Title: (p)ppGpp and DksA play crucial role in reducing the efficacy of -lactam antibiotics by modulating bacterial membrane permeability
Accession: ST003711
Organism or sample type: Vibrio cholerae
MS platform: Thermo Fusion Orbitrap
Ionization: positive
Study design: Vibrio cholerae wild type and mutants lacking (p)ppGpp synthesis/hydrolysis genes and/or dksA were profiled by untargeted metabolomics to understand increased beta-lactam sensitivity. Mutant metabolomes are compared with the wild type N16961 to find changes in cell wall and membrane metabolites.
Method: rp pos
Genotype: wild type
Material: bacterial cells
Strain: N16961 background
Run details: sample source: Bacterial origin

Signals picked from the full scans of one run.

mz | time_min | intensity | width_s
372.106 | 2.81 | 4.3e4 | 164
141.091 | 2.81 | 2.4e4 | 18
189.992 | 2.81 | 9.3e3 | 147
130.131 | 2.81 | 7.1e3 | 32
225.149 | 2.81 | 6.9e3 | 18
175.097 | 2.81 | 6.6e3 | 9
72.937 | 2.81 | 5.9e3 | 9
158.003 | 2.81 | 5.2e3 | 11
165.055 | 2.84 | 5.0e4 | 12
176.038 | 2.84 | 4.3e4 | 11
120.981 | 2.84 | 3.4e4 | 163
85.065 | 2.84 | 2.9e4 | 228
205.195 | 2.84 | 2.9e4 | 488
463.146 | 2.84 | 2.2e4 | 348
82.073 | 2.84 | 2.1e4 | 421
169.159 | 2.84 | 2.0e4 | 396
113.964 | 2.84 | 1.4e4 | 88
298.086 | 2.84 | 1.4e4 | 173
149.133 | 2.84 | 1.3e4 | 425
128.115 | 2.84 | 1.1e4 | 175
90.063 | 2.84 | 9.0e3 | 87
237.185 | 2.84 | 9.0e3 | 74
243.232 | 2.84 | 8.6e3 | 23
373.081 | 2.84 | 8.0e3 | 90
139.039 | 2.84 | 7.7e3 | 152
70.065 | 2.84 | 7.5e3 | 62
158.974 | 2.84 | 7.4e3 | 27
142.086 | 2.84 | 7.3e3 | 74
332.280 | 2.84 | 6.8e3 | 64
151.975 | 2.84 | 6.1e3 | 18
185.165 | 2.87 | 4.8e4 | 12
136.076 | 2.87 | 3.3e4 | 12
132.998 | 2.87 | 2.1e4 | 140
143.959 | 2.87 | 1.4e4 | 237
239.095 | 2.87 | 1.2e4 | 168
253.180 | 2.87 | 6.4e3 | 16
231.196 | 2.87 | 6.2e3 | 11
191.179 | 2.90 | 8.6e3 | 23
259.190 | 2.90 | 7.9e3 | 69
79.054 | 2.93 | 1.4e4 | 113
84.081 | 2.93 | 8.0e3 | 71
223.097 | 2.93 | 7.5e3 | 21
309.083 | 2.93 | 6.7e3 | 16
112.084 | 2.93 | 6.7e3 | 60
136.120 | 2.93 | 6.5e3 | 51
133.101 | 2.96 | 2.2e4 | 19
255.268 | 2.96 | 1.9e4 | 191
107.049 | 2.96 | 1.2e4 | 164
193.122 | 2.96 | 1.1e4 | 27
161.096 | 2.96 | 9.3e3 | 177
369.352 | 2.96 | 7.7e3 | 49
145.086 | 2.96 | 7.4e3 | 14
95.060 | 2.96 | 7.2e3 | 21
142.167 | 2.96 | 6.8e3 | 14
203.107 | 2.99 | 6.4e3 | 44
211.133 | 2.99 | 6.2e3 | 21
200.972 | 2.99 | 6.2e3 | 50
197.117 | 2.99 | 6.0e3 | 7
259.092 | 3.02 | 2.5e4 | 12
77.060 | 3.02 | 1.6e4 | 200
213.221 | 3.02 | 1.1e4 | 196
345.046 | 3.02 | 8.6e3 | 11
521.136 | 3.02 | 6.8e3 | 35
111.055 | 3.02 | 6.4e3 | 16
201.112 | 3.02 | 5.7e3 | 14
104.071 | 3.02 | 5.5e3 | 11
97.008 | 3.02 | 5.1e3 | 12
93.070 | 3.05 | 1.5e4 | 205
137.060 | 3.05 | 1.5e4 | 230
176.971 | 3.05 | 1.1e4 | 133
187.096 | 3.05 | 9.1e3 | 184
179.107 | 3.05 | 8.5e3 | 106
83.049 | 3.05 | 7.8e3 | 71
323.064 | 3.08 | 2.5e4 | 16
165.139 | 3.08 | 7.4e3 | 55
221.982 | 3.08 | 7.2e3 | 25
392.288 | 3.08 | 6.6e3 | 44
248.077 | 3.11 | 5.2e4 | 12
185.190 | 3.11 | 2.1e4 | 216
375.095 | 3.11 | 1.9e4 | 191
142.131 | 3.11 | 5.7e3 | 18
119.086 | 3.14 | 2.4e4 | 201
270.058 | 3.14 | 2.1e4 | 12
281.051 | 3.14 | 1.6e4 | 173
281.248 | 3.14 | 1.1e4 | 198
225.043 | 3.14 | 1.1e4 | 171
241.954 | 3.14 | 6.5e3 | 14
206.067 | 3.14 | 5.9e3 | 9
175.148 | 3.14 | 5.9e3 | 41
96.089 | 3.14 | 5.4e3 | 19
613.159 | 3.16 | 5.4e4 | 19
308.081 | 3.16 | 5.0e4 | 19
299.079 | 3.16 | 2.3e4 | 184
151.075 | 3.16 | 1.9e4 | 240
108.081 | 3.16 | 1.3e4 | 232
115.087 | 3.16 | 5.8e3 | 25
406.353 | 3.19 | 1.6e4 | 7
464.143 | 3.19 | 1.5e4 | 315
143.082 | 3.19 | 1.0e4 | 191
245.949 | 3.19 | 8.4e3 | 110
189.112 | 3.19 | 8.2e3 | 184
164.136 | 3.19 | 7.6e3 | 42
449.122 | 3.19 | 6.5e3 | 25
145.097 | 3.19 | 6.2e3 | 23
220.064 | 3.22 | 2.7e4 | 11
154.084 | 3.22 | 2.6e4 | 7
97.065 | 3.22 | 2.4e4 | 446
247.227 | 3.22 | 9.2e3 | 103
175.961 | 3.22 | 8.0e3 | 72
192.979 | 3.22 | 7.7e3 | 69
195.101 | 3.22 | 6.2e3 | 18
130.965 | 3.25 | 5.3e4 | 224
99.117 | 3.25 | 2.5e4 | 238
100.084 | 3.25 | 1.2e4 | 207
203.179 | 3.25 | 1.1e4 | 447
172.992 | 3.25 | 9.4e3 | 65
305.269 | 3.25 | 8.4e3 | 71
239.149 | 3.25 | 8.3e3 | 71
242.220 | 3.25 | 5.5e3 | 23
141.091 | 3.28 | 2.6e4 | 41
183.102 | 3.28 | 1.4e4 | 78
127.050 | 3.28 | 1.2e4 | 7
156.146 | 3.28 | 1.1e4 | 223
173.081 | 3.28 | 7.9e3 | 92
187.008 | 3.28 | 7.5e3 | 37
147.966 | 3.28 | 7.3e3 | 19
180.102 | 3.28 | 6.7e3 | 7
174.076 | 3.28 | 6.3e3 | 23
111.023 | 3.31 | 2.4e4 | 230
307.112 | 3.31 | 8.6e3 | 71
128.107 | 3.31 | 7.6e3 | 131
218.183 | 3.31 | 6.9e3 | 53
273.167 | 3.34 | 6.7e3 | 18
169.047 | 3.37 | 1.7e4 | 9
129.055 | 3.37 | 1.7e4 | 30
187.169 | 3.37 | 8.9e3 | 152
241.180 | 3.37 | 7.1e3 | 35
235.246 | 3.40 | 1.9e4 | 161
313.114 | 3.40 | 1.4e4 | 12
130.131 | 3.40 | 6.7e3 | 18
163.965 | 3.40 | 5.9e3 | 12
227.938 | 3.43 | 2.1e4 | 113
374.103 | 3.43 | 1.4e4 | 92
225.184 | 3.43 | 1.0e4 | 92
165.127 | 3.43 | 9.5e3 | 67
193.121 | 3.43 | 8.2e3 | 23
208.178 | 3.43 | 7.9e3 | 44
299.126 | 3.43 | 7.7e3 | 55
166.956 | 3.43 | 7.0e3 | 12
163.075 | 3.43 | 6.9e3 | 23
142.131 | 3.43 | 6.0e3 | 18
179.179 | 3.43 | 5.7e3 | 18
165.091 | 3.46 | 4.6e4 | 39
276.155 | 3.46 | 2.4e4 | 9
197.190 | 3.46 | 1.4e4 | 329
163.148 | 3.46 | 1.1e4 | 212
455.407 | 3.46 | 8.7e3 | 34
243.196 | 3.46 | 7.3e3 | 122
226.097 | 3.46 | 6.6e3 | 32
142.167 | 3.46 | 6.5e3 | 14
215.139 | 3.49 | 4.6e4 | 7
228.171 | 3.49 | 1.1e4 | 7
158.126 | 3.49 | 6.4e3 | 21
178.964 | 3.52 | 3.4e4 | 218
177.992 | 3.52 | 1.7e4 | 303
280.097 | 3.52 | 7.2e3 | 34
223.096 | 3.52 | 6.6e3 | 21
346.161 | 3.55 | 1.2e4 | 9
131.950 | 3.55 | 1.2e4 | 297
140.940 | 3.55 | 7.2e3 | 27
111.055 | 3.55 | 7.1e3 | 30
145.035 | 3.55 | 6.0e3 | 21
269.101 | 3.58 | 5.3e4 | 7
290.086 | 3.58 | 2.8e4 | 9
230.629 | 3.58 | 2.1e4 | 7
208.003 | 3.58 | 6.2e3 | 16
70.065 | 3.58 | 5.5e3 | 9
211.133 | 3.61 | 9.3e3 | 27
194.147 | 3.61 | 7.9e3 | 53
145.086 | 3.61 | 7.2e3 | 27
142.086 | 3.61 | 6.3e3 | 25
348.070 | 3.61 | 5.9e3 | 18
222.112 | 3.61 | 5.8e3 | 14
680.110 | 3.64 | 1.7e4 | 30
256.079 | 3.64 | 1.6e4 | 35
116.017 | 3.64 | 7.6e3 | 28
172.992 | 3.64 | 6.4e3 | 16
143.997 | 3.67 | 7.9e3 | 14
138.055 | 3.67 | 7.3e3 | 53
112.076 | 3.67 | 6.9e3 | 21
102.128 | 3.67 | 6.8e3 | 37
453.214 | 3.70 | 1.5e4 | 7
332.280 | 3.70 | 6.6e3 | 21
380.112 | 3.72 | 2.6e4 | 5
141.091 | 3.72 | 2.2e4 | 19
193.122 | 3.72 | 8.2e3 | 28
201.112 | 3.72 | 8.1e3 | 39
273.167 | 3.72 | 7.6e3 | 37
239.149 | 3.72 | 5.3e3 | 11
173.092 | 3.72 | 5.3e3 | 16
